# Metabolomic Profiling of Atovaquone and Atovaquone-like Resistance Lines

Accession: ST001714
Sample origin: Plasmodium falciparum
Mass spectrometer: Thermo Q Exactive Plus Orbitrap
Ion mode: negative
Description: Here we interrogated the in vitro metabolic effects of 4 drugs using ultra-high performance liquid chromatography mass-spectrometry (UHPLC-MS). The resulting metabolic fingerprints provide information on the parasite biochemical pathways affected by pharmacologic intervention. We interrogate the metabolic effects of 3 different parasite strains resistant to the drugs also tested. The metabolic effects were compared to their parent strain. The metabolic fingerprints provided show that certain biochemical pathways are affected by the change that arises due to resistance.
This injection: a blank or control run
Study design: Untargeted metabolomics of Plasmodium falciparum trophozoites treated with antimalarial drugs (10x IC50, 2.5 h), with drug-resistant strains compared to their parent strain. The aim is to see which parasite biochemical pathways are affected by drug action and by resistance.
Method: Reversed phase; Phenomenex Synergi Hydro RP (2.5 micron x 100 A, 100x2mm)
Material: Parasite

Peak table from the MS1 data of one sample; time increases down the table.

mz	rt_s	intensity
278.176	1023	5.4e4
377.276	1023	1.8e5
339.145	1025	2.1e5
252.161	1025	1.6e5
510.428	1025	1.1e5
269.187	1025	6.3e4
419.339	1025	2.6e5
369.276	1025	1.9e5
368.292	1025	1.1e5
275.186	1025	8.9e4
337.250	1025	7.8e4
411.287	1025	6.3e4
255.171	1026	1.6e5
563.454	1026	8.1e4
301.213	1027	1.1e5
464.313	1027	6.0e4
257.187	1027	5.3e4
261.134	1028	9.9e4
615.335	1028	7.3e4
459.306	1028	4.9e4
488.163	1028	1.3e5
311.150	1028	1.0e5
338.022	1028	9.0e4
311.003	1028	8.9e4
485.199	1028	8.7e4
435.284	1028	7.0e4
279.018	1029	2.9e5
555.053	1029	1.3e5
573.042	1029	1.2e5
629.315	1029	1.1e5
439.032	1029	7.3e4
576.288	1029	7.2e4
259.119	1029	6.6e4
572.220	1029	6.6e4
415.299	1029	6.3e4
360.164	1029	6.2e4
343.014	1029	5.6e4
270.135	1030	6.6e4
343.260	1031	1.9e5
302.197	1031	2.1e5
314.197	1031	1.5e5
427.318	1031	7.3e4
307.239	1031	5.1e4
338.270	1032	1.1e5
256.119	1032	5.1e4
260.187	1033	1.3e5
250.158	1033	9.3e4
374.291	1033	5.6e4
282.171	1034	3.2e5
356.208	1034	1.6e5
302.234	1034	1.0e5
379.297	1034	1.0e5
411.323	1034	8.5e4
284.259	1034	8.2e4
429.370	1034	1.5e5
485.433	1034	8.4e4
332.262	1035	3.4e5
352.247	1035	1.9e5
266.213	1035	1.3e5
480.417	1035	6.0e4
428.313	1036	3.0e5
376.269	1036	1.1e5
368.154	1036	8.3e4
331.265	1036	7.5e4
310.239	1036	6.9e4
356.281	1036	6.0e4
387.323	1036	6.4e4
284.187	1037	3.6e5
313.213	1037	6.2e4
377.294	1037	1.4e5
277.192	1039	7.7e4
425.303	1039	6.2e4
442.281	1039	5.0e4
457.401	1039	6.5e4
282.244	1040	2.2e5
321.154	1040	9.0e4
453.370	1040	6.0e4
359.181	1040	5.5e4
278.116	1041	2.7e5
355.140	1041	1.8e5
299.198	1041	1.3e5
302.161	1041	1.1e5
279.208	1041	7.8e4
402.250	1041	6.7e4
496.303	1041	5.0e4
406.279	1041	3.2e5
405.283	1041	1.5e5
316.177	1041	8.4e4
285.182	1041	7.4e4
543.402	1042	1.3e5
510.428	1042	1.0e5
382.258	1042	9.8e4
390.151	1043	1.9e5
351.266	1043	7.3e4
568.470	1044	1.3e5
480.308	1044	9.0e4
522.271	1044	7.9e4
525.354	1044	2.3e5
384.134	1044	1.6e5
557.282	1044	1.3e5
